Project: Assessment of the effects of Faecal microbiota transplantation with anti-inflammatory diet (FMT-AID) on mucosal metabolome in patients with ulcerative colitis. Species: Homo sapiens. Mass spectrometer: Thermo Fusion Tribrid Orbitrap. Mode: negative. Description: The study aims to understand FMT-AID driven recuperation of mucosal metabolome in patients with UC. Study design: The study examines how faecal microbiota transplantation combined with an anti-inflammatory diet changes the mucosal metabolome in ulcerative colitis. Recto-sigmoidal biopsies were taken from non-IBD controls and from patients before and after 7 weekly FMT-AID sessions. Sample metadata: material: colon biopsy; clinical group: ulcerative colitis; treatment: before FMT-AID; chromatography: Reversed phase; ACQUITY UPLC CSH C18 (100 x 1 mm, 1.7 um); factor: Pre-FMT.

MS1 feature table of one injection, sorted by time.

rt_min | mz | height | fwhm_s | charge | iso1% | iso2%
9.94 | 325.148 | 8.1e3 | 14 | - | - | -
9.97 | 371.220 | 9.8e4 | 23 | 1 | 21 | -
9.97 | 433.191 | 6.6e4 | 23 | 1 | 27 | -
9.97 | 475.198 | 6.0e4 | 7 | - | - | -
9.97 | 201.150 | 4.7e4 | 11 | - | - | -
9.97 | 243.197 | 4.4e4 | 9 | - | - | -
9.97 | 690.396 | 3.3e4 | 16 | 1 | 60 | -
9.97 | 349.238 | 3.0e4 | 23 | - | - | -
9.97 | 343.213 | 2.9e4 | 12 | - | - | -
9.97 | 607.474 | 2.4e4 | 14 | - | - | -
9.97 | 300.255 | 2.4e4 | 11 | - | - | -
9.97 | 303.243 | 2.2e4 | 21 | - | - | -
9.97 | 376.985 | 2.2e4 | 9 | - | - | -
9.97 | 962.632 | 2.1e4 | 12 | - | - | -
9.97 | 287.223 | 1.9e4 | 41 | - | - | -
9.97 | 363.210 | 1.5e4 | 21 | - | - | -
9.97 | 120.077 | 1.5e4 | 20 | - | - | -
9.97 | 350.109 | 7.8e3 | 16 | - | - | -
10.00 | 616.285 | 4.2e4 | 21 | 1 | 29 | -
10.00 | 334.091 | 3.5e4 | 7 | - | - | -
10.00 | 339.210 | 3.5e4 | 20 | - | - | -
10.00 | 480.336 | 2.5e4 | 18 | - | - | -
10.00 | 302.080 | 2.4e4 | 7 | - | - | -
10.00 | 422.132 | 2.0e4 | 16 | - | - | -
10.00 | 439.208 | 1.9e4 | 18 | - | - | -
10.00 | 480.342 | 1.6e4 | 18 | - | - | -
10.00 | 491.169 | 1.5e4 | 18 | - | - | -
10.00 | 449.164 | 1.4e4 | 21 | - | - | -
10.03 | 215.165 | 1.1e5 | 7 | - | - | -
10.03 | 311.223 | 1.1e5 | 11 | 1 | 18 | -
10.03 | 480.289 | 4.9e4 | 20 | - | - | -
10.03 | 337.239 | 4.2e4 | 27 | - | - | -
10.03 | 309.207 | 3.9e4 | 11 | - | - | -
10.03 | 370.133 | 3.1e4 | 57 | - | - | -
10.03 | 303.293 | 1.6e4 | 12 | - | - | -
10.03 | 160.935 | 1.3e4 | 16 | - | - | -
10.03 | 194.906 | 1.2e4 | 25 | - | - | -
10.03 | 168.030 | 1.1e4 | 34 | - | - | -
10.03 | 118.933 | 9.5e3 | 18 | - | - | -
10.03 | 112.023 | 9.3e3 | 37 | - | - | -
10.06 | 239.165 | 7.7e4 | 7 | - | - | -
10.06 | 313.239 | 7.0e4 | 21 | 1 | 18 | -
10.06 | 264.088 | 4.0e4 | 7 | - | - | -
10.06 | 380.281 | 3.9e4 | 9 | - | - | -
10.06 | 435.297 | 2.3e4 | 12 | - | - | -
10.06 | 383.176 | 2.2e4 | 9 | - | - | -
10.06 | 666.060 | 1.4e4 | 130 | - | - | -
10.06 | 215.129 | 1.2e4 | 14 | - | - | -
10.06 | 130.960 | 1.1e4 | 78 | - | - | -
10.06 | 134.922 | 1.0e4 | 7 | - | - | -
10.09 | 347.184 | 1.1e5 | 5 | - | - | -
10.09 | 275.165 | 9.0e4 | 7 | - | - | -
10.09 | 491.276 | 7.3e4 | 7 | - | - | -
10.09 | 666.396 | 4.5e4 | 16 | 1 | 51 | -
10.09 | 363.254 | 4.4e4 | 7 | - | - | -
10.09 | 302.634 | 4.0e4 | 29 | - | - | -
10.09 | 91.013 | 3.3e4 | 48 | - | - | -
10.09 | 443.305 | 2.7e4 | 7 | - | - | -
10.09 | 165.019 | 1.5e4 | 101 | - | - | -
10.09 | 311.179 | 1.3e4 | 25 | - | - | -
10.09 | 100.945 | 1.1e4 | 25 | - | - | -
10.12 | 271.192 | 6.0e4 | 7 | - | - | -
10.12 | 367.192 | 4.7e4 | 11 | - | - | -
10.12 | 283.192 | 3.3e4 | 11 | - | - | -
10.12 | 398.132 | 3.0e4 | 16 | - | - | -
10.12 | 325.195 | 1.5e4 | 29 | - | - | -
10.12 | 100.935 | 1.2e4 | 23 | - | - | -
10.12 | 115.907 | 1.0e4 | 23 | - | - | -
10.15 | 389.237 | 6.4e4 | 12 | - | - | -
10.15 | 391.270 | 5.9e4 | 9 | - | - | -
10.15 | 247.170 | 5.3e4 | 7 | - | - | -
10.15 | 118.927 | 3.1e4 | 61 | - | - | -
10.15 | 325.238 | 2.7e4 | 21 | - | - | -
10.15 | 580.495 | 2.4e4 | 30 | - | - | -
10.15 | 409.191 | 2.2e4 | 16 | - | - | -
10.15 | 489.260 | 1.9e4 | 11 | - | - | -
10.15 | 347.200 | 1.7e4 | 9 | - | - | -
10.15 | 130.929 | 1.6e4 | 45 | - | - | -
10.15 | 375.185 | 9.3e3 | 21 | - | - | -
10.18 | 645.340 | 7.8e4 | 7 | 1 | 38 | -
10.18 | 452.315 | 5.9e4 | 18 | 1 | 26 | -
10.18 | 642.396 | 3.8e4 | 16 | 1 | 55 | -
10.18 | 424.156 | 2.7e4 | 18 | - | - | -
10.18 | 257.212 | 2.4e4 | 11 | - | - | -
10.18 | 568.495 | 1.7e4 | 32 | - | - | -
10.18 | 130.941 | 1.2e4 | 12 | - | - | -
10.18 | 183.030 | 1.1e4 | 50 | - | - | -
10.18 | 377.164 | 1.1e4 | 11 | - | - | -
10.18 | 68.996 | 9.9e3 | 27 | - | - | -
10.18 | 447.252 | 9.1e3 | 14 | - | - | -
10.18 | 125.035 | 8.4e3 | 21 | - | - | -
10.20 | 402.359 | 8.6e4 | 7 | - | - | -
10.20 | 582.511 | 7.7e4 | 41 | 1 | 38 | -
10.20 | 466.167 | 6.5e4 | 18 | 1 | 23 | -
10.20 | 427.164 | 5.2e4 | 16 | 1 | 23 | 35
10.20 | 470.349 | 3.6e4 | 11 | - | - | -
10.20 | 377.210 | 2.3e4 | 12 | - | - | -
10.20 | 572.482 | 2.3e4 | 32 | - | - | -
10.20 | 365.140 | 2.1e4 | 46 | - | - | -
10.20 | 388.156 | 1.7e4 | 7 | - | - | -
10.20 | 255.197 | 1.3e4 | 23 | - | - | -
10.20 | 291.164 | 1.2e4 | 14 | - | - | -
10.20 | 169.087 | 1.1e4 | 18 | - | - | -
10.23 | 467.349 | 8.7e4 | 7 | - | - | -
10.23 | 408.161 | 3.1e4 | 21 | - | - | -
10.23 | 599.500 | 1.8e4 | 23 | - | - | -
10.23 | 556.331 | 1.6e4 | 103 | - | - | -
10.23 | 175.078 | 1.4e4 | 238 | - | - | -
10.23 | 394.182 | 1.3e4 | 12 | - | - | -
10.23 | 403.210 | 1.2e4 | 9 | - | - | -
10.23 | 232.932 | 1.2e4 | 87 | - | - | -
10.23 | 574.498 | 1.2e4 | 21 | - | - | -
10.23 | 207.103 | 1.1e4 | 21 | - | - | -
10.23 | 572.291 | 1.1e4 | 59 | - | - | -
10.23 | 309.102 | 1.0e4 | 62 | - | - | -
10.26 | 231.932 | 9.7e4 | 240 | - | - | -
10.26 | 229.181 | 2.5e4 | 23 | - | - | -
10.26 | 369.228 | 2.0e4 | 11 | - | - | -
10.26 | 226.966 | 1.6e4 | 41 | - | - | -
10.26 | 258.916 | 1.1e4 | 9 | - | - | -
10.26 | 311.160 | 1.0e4 | 16 | - | - | -
10.26 | 140.035 | 9.6e3 | 16 | - | - | -
10.26 | 240.081 | 9.2e3 | 32 | - | - | -
10.29 | 451.354 | 1.1e5 | 7 | - | - | -
10.29 | 471.242 | 1.1e5 | 135 | 1 | 30 | -
10.29 | 328.162 | 5.4e4 | 119 | - | - | -
10.29 | 477.250 | 4.6e4 | 11 | - | - | -
10.29 | 91.005 | 4.3e4 | 32 | - | - | -
10.29 | 476.315 | 3.2e4 | 16 | - | - | -
10.29 | 409.236 | 2.8e4 | 128 | - | - | -
10.29 | 515.305 | 2.3e4 | 75 | - | - | -
10.29 | 325.173 | 2.3e4 | 36 | - | - | -
10.29 | 668.457 | 2.3e4 | 20 | - | - | -
10.29 | 91.006 | 2.1e4 | 16 | - | - | -
10.29 | 662.365 | 1.9e4 | 14 | - | - | -
10.29 | 333.136 | 1.3e4 | 41 | - | - | -
10.29 | 469.227 | 1.3e4 | 96 | - | - | -
10.29 | 606.275 | 1.2e4 | 30 | - | - | -
10.29 | 353.180 | 1.2e4 | 128 | - | - | -
10.29 | 289.148 | 1.1e4 | 27 | - | - | -
10.29 | 325.149 | 1.0e4 | 14 | - | - | -
10.29 | 499.311 | 9.7e3 | 12 | - | - | -
10.29 | 102.938 | 9.5e3 | 25 | - | - | -
10.32 | 599.321 | 1.1e5 | 94 | 1 | 33 | -
10.32 | 285.207 | 6.9e4 | 9 | - | - | -
10.32 | 383.223 | 6.8e4 | 7 | - | - | -
10.32 | 305.212 | 5.6e4 | 9 | - | - | -
10.32 | 621.306 | 2.3e4 | 48 | - | - | -
10.32 | 830.590 | 2.3e4 | 41 | 1 | 52 | -
10.32 | 537.326 | 2.0e4 | 77 | - | - | -
10.32 | 535.311 | 2.0e4 | 119 | - | - | -
10.32 | 356.979 | 1.5e4 | 16 | - | - | -
10.32 | 311.179 | 1.5e4 | 20 | - | - | -
10.32 | 589.335 | 1.2e4 | 12 | - | - | -
10.32 | 378.918 | 1.1e4 | 14 | - | - | -
10.35 | 453.232 | 6.1e4 | 130 | 1 | 30 | -
10.35 | 571.289 | 4.6e4 | 153 | - | - | -
10.35 | 852.577 | 4.5e4 | 39 | - | - | -
10.35 | 91.005 | 4.2e4 | 16 | - | - | -
10.35 | 574.313 | 3.3e4 | 11 | - | - | -
10.35 | 407.187 | 3.0e4 | 48 | - | - | -
10.35 | 323.169 | 2.6e4 | 43 | - | - | -
10.35 | 510.292 | 2.6e4 | 116 | - | - | -
10.35 | 165.041 | 2.6e4 | 7 | - | - | -
10.35 | 738.508 | 2.4e4 | 45 | 1 | 41 | -
10.35 | 520.378 | 2.2e4 | 59 | - | - | -
10.35 | 112.051 | 1.7e4 | 205 | - | - | -
10.35 | 800.546 | 1.6e4 | 64 | - | - | -
10.35 | 885.551 | 1.6e4 | 50 | - | - | -
10.35 | 557.289 | 1.3e4 | 14 | - | - | -
10.35 | 304.914 | 1.3e4 | 28 | - | - | -
10.35 | 328.904 | 1.3e4 | 7 | - | - | -
10.35 | 321.211 | 1.1e4 | 114 | - | - | -
10.35 | 186.114 | 1.0e4 | 12 | - | - | -
10.35 | 142.929 | 9.6e3 | 30 | - | - | -
10.38 | 393.172 | 5.4e4 | 55 | 1 | 23 | -
10.38 | 339.215 | 2.7e4 | 9 | - | - | -
10.38 | 328.664 | 2.2e4 | 64 | - | - | -
10.38 | 325.196 | 2.0e4 | 28 | - | - | -
10.38 | 714.509 | 1.8e4 | 46 | - | - | -
10.38 | 277.181 | 1.8e4 | 7 | - | - | -
10.38 | 339.254 | 1.4e4 | 25 | - | - | -
10.38 | 325.120 | 1.4e4 | 55 | - | - | -
10.38 | 774.530 | 1.4e4 | 52 | - | - | -
10.41 | 473.333 | 7.8e4 | 7 | - | - | -
10.41 | 291.160 | 5.9e4 | 12 | - | - | -
10.41 | 331.205 | 5.8e4 | 5 | - | - | -
10.41 | 435.359 | 4.0e4 | 7 | - | - | -
10.41 | 553.295 | 3.8e4 | 11 | - | - | -
10.41 | 341.233 | 2.7e4 | 34 | - | - | -
10.41 | 155.002 | 1.6e4 | 146 | - | - | -
10.41 | 780.567 | 1.3e4 | 34 | - | - | -
10.41 | 72.993 | 9.3e3 | 18 | - | - | -
10.44 | 376.156 | 6.7e4 | 7 | - | - | -
10.44 | 287.223 | 1.7e4 | 14 | - | - | -
10.44 | 114.056 | 9.1e3 | 37 | - | - | -
10.47 | 301.217 | 1.2e5 | 9 | - | - | -
10.47 | 267.197 | 4.7e4 | 9 | - | - | -
10.47 | 319.239 | 2.7e4 | 9 | - | - | -
10.50 | 355.205 | 1.1e5 | 7 | 1 | 23 | 29
